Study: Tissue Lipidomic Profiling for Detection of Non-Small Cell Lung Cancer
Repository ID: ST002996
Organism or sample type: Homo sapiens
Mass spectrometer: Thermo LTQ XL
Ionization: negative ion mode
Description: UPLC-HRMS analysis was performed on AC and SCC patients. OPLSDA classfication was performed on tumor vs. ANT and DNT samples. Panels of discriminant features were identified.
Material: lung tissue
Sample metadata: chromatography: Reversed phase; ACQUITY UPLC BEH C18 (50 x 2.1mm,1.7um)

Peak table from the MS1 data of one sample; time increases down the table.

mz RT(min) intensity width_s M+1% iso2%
1016.7265 13.35 8.9e5 23 55 -
899.6478 13.35 4.4e5 25 61 -
817.6443 13.35 2.3e5 16 41 -
618.5824 13.35 1.8e5 14 41 -
696.6159 13.35 1.8e5 15 51 -
769.6242 13.35 1.6e5 15 55 -
856.6624 13.35 1.2e5 8 - -
1199.7954 13.35 1.1e5 24 - -
748.5281 13.35 1.0e5 25 - -
676.5886 13.35 9.2e4 28 - -
902.7017 13.35 8.0e4 10 - -
214.4206 13.35 6.9e4 14 - -
815.5645 13.35 6.5e4 17 - -
855.5960 13.35 6.4e4 17 - -
211.0255 13.35 5.9e4 147 - -
776.9600 13.37 6.0e5 23 101 -
804.5779 13.37 4.0e5 24 52 -
848.6508 13.37 3.1e5 21 - -
874.6671 13.37 2.5e5 16 - -
746.4954 13.37 2.3e5 16 57 -
722.5138 13.37 2.2e5 24 46 -
670.5995 13.37 1.3e5 9 - -
726.6257 13.37 1.1e5 14 - -
473.2827 13.37 9.5e4 43 - -
1152.7621 13.37 9.1e4 21 - -
765.6068 13.37 6.9e4 19 - -
925.6635 13.39 6.7e5 18 51 -
830.5916 13.39 6.0e5 22 54 -
797.6522 13.39 3.9e5 17 71 29
766.5400 13.39 3.8e5 29 - -
817.5804 13.39 3.3e5 28 - -
856.6089 13.39 2.6e5 23 - -
772.6399 13.39 2.4e5 16 - -
821.6314 13.39 2.4e5 25 44 29
781.5957 13.39 2.0e5 22 - -
131.0350 13.39 1.5e5 18 - -
325.0777 13.39 1.4e5 36 - -
756.5872 13.39 1.1e5 21 50 -
703.6004 13.39 1.1e5 20 - -
940.6868 13.39 1.0e5 17 - -
738.5871 13.39 9.9e4 8 - -
1178.7809 13.39 9.2e4 23 - -
1186.7369 13.39 9.1e4 21 - -
932.6182 13.39 8.7e4 24 - -
706.5944 13.39 8.5e4 12 - -
1170.2912 13.39 8.2e4 16 - -
770.5708 13.39 8.2e4 18 - -
888.5699 13.39 7.9e4 23 - -
864.6894 13.39 7.8e4 10 - -
1166.8149 13.39 6.7e4 7 - -
368.2674 13.39 6.1e4 7 - -
778.5657 13.41 5.2e5 24 - -
843.6600 13.41 3.6e5 20 - -
876.6815 13.41 2.2e5 12 46 -
1018.7336 13.41 1.8e5 29 - -
887.6566 13.41 1.5e5 22 - -
868.6078 13.41 1.4e5 32 67 -
792.6138 13.41 1.4e5 13 - -
896.6783 13.41 1.3e5 14 - -
802.5611 13.41 1.3e5 30 - -
814.5602 13.41 1.2e5 36 - -
890.6406 13.41 9.5e4 9 - -
1064.7103 13.41 7.9e4 13 - -
743.6121 13.41 7.7e4 15 - -
208.0257 13.41 6.5e4 10 - -
666.0603 13.41 5.6e4 23 - -
742.5417 13.43 3.6e5 30 47 -
847.6465 13.43 3.4e5 15 - -
861.6780 13.43 2.4e5 9 - -
810.5290 13.43 2.0e5 27 - -
726.5452 13.43 1.7e5 42 - -
873.6698 13.43 1.7e5 10 - -
803.6288 13.43 1.6e5 48 - -
784.6104 13.43 1.5e5 13 49 -
1173.7768 13.43 1.3e5 16 70 -
282.1346 13.43 1.2e5 23 - -
824.6640 13.43 9.3e4 15 64 -
960.6474 13.43 9.3e4 23 - -
1180.7899 13.43 8.6e4 9 - -
673.4816 13.43 7.8e4 50 - -
299.9191 13.43 6.9e4 14 - -
159.0553 13.43 6.8e4 14 - -
249.9778 13.43 6.6e4 6 - -
901.7020 13.43 6.5e4 20 - -
716.6215 13.45 4.8e5 12 49 14
922.6582 13.45 3.5e5 9 43 -
848.6169 13.45 3.0e5 9 51 -
367.2643 13.45 1.6e5 22 - -
746.5639 13.45 1.5e5 14 - -
742.5767 13.45 1.4e5 7 - -
835.5350 13.45 1.4e5 27 64 -
724.5285 13.45 1.3e5 27 - -
423.3269 13.45 1.2e5 20 - -
610.5415 13.45 1.2e5 37 - -
886.6554 13.45 1.1e5 13 - -
790.5963 13.45 9.0e4 20 - -
794.5714 13.45 7.5e4 50 - -
769.9524 13.45 7.4e4 7 - -
733.6113 13.45 6.4e4 10 - -
842.5920 13.46 4.4e5 29 51 -
799.6059 13.46 3.4e5 17 - -
716.5243 13.46 1.6e5 27 59 -
936.5815 13.46 9.5e4 7 - -
1020.7220 13.46 9.4e4 6 82 -
988.6779 13.46 5.6e4 13 - -
772.5861 13.48 8.2e5 9 62 15
750.5450 13.48 6.1e5 38 48 -
846.6485 13.48 2.7e5 5 - -
779.5698 13.48 2.4e5 28 - -
767.5436 13.48 2.4e5 27 52 -
887.5644 13.48 1.6e5 31 - -
927.6731 13.48 1.2e5 21 - -
782.6521 13.48 1.1e5 13 - -
688.5885 13.48 7.4e4 24 - -
749.5330 13.48 6.9e4 29 - -
1070.6767 13.48 5.3e4 12 - -
818.6285 13.50 5.6e5 10 60 37
700.5292 13.50 4.3e5 45 36 -
1166.7762 13.50 3.1e5 7 65 30
783.9678 13.50 2.2e5 9 86 -
812.5449 13.50 1.8e5 37 49 -
833.6105 13.50 1.7e5 22 - -
861.5507 13.50 1.5e5 29 52 -
775.5498 13.50 1.0e5 32 - -
777.5637 13.50 7.6e4 7 - -
705.5775 13.52 2.1e5 10 - -
910.5648 13.52 1.6e5 7 65 -
821.5279 13.52 1.4e5 18 54 -
714.6265 13.52 1.3e5 8 - -
701.5107 13.52 1.3e5 62 - -
854.5920 13.52 1.2e5 16 - -
818.5874 13.52 1.1e5 15 - -
316.7390 13.52 1.1e5 10 - -
154.9975 13.52 8.8e4 36 - -
265.0562 13.52 7.6e4 19 - -
215.8372 13.52 7.3e4 7 - -
764.5795 13.52 7.2e4 15 - -
840.5746 13.52 6.6e4 20 - -
834.6779 13.54 8.4e5 8 23 -
896.6419 13.54 5.9e5 12 55 18
824.6144 13.54 3.2e5 9 48 -
885.5506 13.54 2.6e5 34 65 -
866.5901 13.54 1.9e5 19 55 -
641.5924 13.54 1.8e5 10 - -
920.6762 13.54 9.1e4 13 - -
901.6570 13.54 7.5e4 27 - -
144.0443 13.54 6.9e4 15 - -
1198.8050 13.54 6.5e4 8 - -
816.5766 13.56 5.8e5 30 - -
894.6230 13.56 2.6e5 12 50 -
786.5293 13.56 2.3e5 34 55 -
111.0073 13.56 1.9e5 36 - -
939.6797 13.56 1.4e5 12 - -
609.5580 13.56 1.0e5 53 - -
702.5157 13.56 9.9e4 27 - -
837.5486 13.56 9.3e4 16 - -
600.4994 13.56 6.3e4 10 - -
1030.7430 13.56 6.2e4 5 - -
700.9087 13.56 6.1e4 12 - -
798.6027 13.58 7.0e5 17 - -
863.5662 13.58 2.2e5 43 58 -
838.5601 13.58 1.5e5 36 - -
698.5135 13.58 1.5e5 28 - -
727.5485 13.58 1.0e5 31 - -
728.5317 13.58 8.1e4 22 - -
213.0409 13.58 6.3e4 9 - -
313.2386 13.58 5.8e4 17 - -
710.6325 13.60 8.3e5 9 42 12
778.6176 13.60 5.2e5 7 43 -
761.6108 13.60 2.7e5 8 25 -
727.6215 13.60 2.6e5 10 58 -
700.6024 13.60 2.3e5 7 - -
1004.7266 13.60 2.3e5 9 66 -
885.6878 13.60 1.5e5 8 - -
776.5588 13.60 1.4e5 35 - -
976.6379 13.60 1.2e5 6 - -
800.6091 13.60 1.0e5 14 - -
647.4664 13.60 8.5e4 21 - -
975.6340 13.60 7.4e4 8 - -
161.0094 13.60 7.0e4 77 - -
708.5739 13.60 6.5e4 6 - -
149.0231 13.60 6.0e4 9 - -
669.5795 13.62 8.4e5 12 48 -
913.6640 13.62 7.7e5 12 61 17
877.7024 13.62 6.0e5 12 49 17
642.5607 13.62 4.4e5 6 43 33
835.6466 13.62 2.9e5 12 69 48
862.6663 13.62 2.3e5 10 46 -
721.6114 13.62 1.8e5 10 46 -
701.6065 13.62 1.8e5 12 64 -
734.4966 13.62 1.6e5 9 - -
1152.8003 13.62 8.5e4 7 - -
1177.8007 13.62 8.1e4 17 - -
903.7184 13.62 7.5e4 7 - -
674.5865 13.62 6.5e4 7 - -
785.6519 13.64 3.9e5 12 45 -
684.6160 13.64 3.6e5 10 46 -
922.6949 13.64 3.6e5 9 61 32
772.6099 13.64 2.9e5 5 47 -
752.6017 13.64 2.7e5 8 45 -
